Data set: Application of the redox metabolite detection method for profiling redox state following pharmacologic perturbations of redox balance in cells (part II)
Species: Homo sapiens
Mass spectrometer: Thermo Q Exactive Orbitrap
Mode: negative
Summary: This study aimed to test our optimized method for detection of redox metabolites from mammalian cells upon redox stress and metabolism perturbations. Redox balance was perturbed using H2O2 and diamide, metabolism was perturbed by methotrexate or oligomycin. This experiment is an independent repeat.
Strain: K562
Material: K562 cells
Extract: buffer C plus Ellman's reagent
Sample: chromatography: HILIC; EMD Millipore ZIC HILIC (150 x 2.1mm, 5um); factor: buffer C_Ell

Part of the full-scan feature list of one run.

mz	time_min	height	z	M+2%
381.232	1.67	7.6e5	-	-
441.253	1.67	6.9e5	-	-
485.280	1.67	5.5e5	-	-
365.343	1.67	4.9e5	1	-
321.211	1.67	4.6e5	1	-
529.305	1.67	2.8e5	1	-
365.238	1.67	1.9e5	-	-
465.290	1.67	1.6e5	-	-
310.284	1.67	1.6e5	-	-
508.474	1.67	1.3e5	-	-
617.360	1.67	1.0e5	-	-
646.456	1.67	6.8e4	-	-
868.577	1.69	1.0e6	1	-
842.562	1.69	9.7e5	1	-
742.543	1.69	9.7e5	-	-
844.577	1.69	9.4e5	-	-
866.561	1.69	8.0e5	1	-
722.516	1.69	7.4e5	1	-
165.041	1.69	5.5e5	-	-
673.484	1.69	5.1e5	1	14
259.111	1.69	4.6e5	2	-
840.547	1.69	4.3e5	-	-
804.581	1.69	4.3e5	1	-
806.560	1.69	3.9e5	-	-
688.497	1.69	3.8e5	1	-
388.156	1.69	3.7e5	-	-
388.254	1.69	3.7e5	-	-
469.285	1.69	3.0e5	-	-
779.570	1.69	2.9e5	-	-
91.176	1.69	2.8e5	-	-
339.328	1.69	2.5e5	-	-
744.555	1.69	2.5e5	-	-
832.576	1.69	2.3e5	-	-
307.265	1.69	2.3e5	-	-
852.582	1.69	2.2e5	-	-
698.562	1.69	2.2e5	1	-
736.495	1.69	1.9e5	-	-
672.500	1.69	1.9e5	-	-
689.478	1.69	1.8e5	-	-
335.296	1.69	1.6e5	-	-
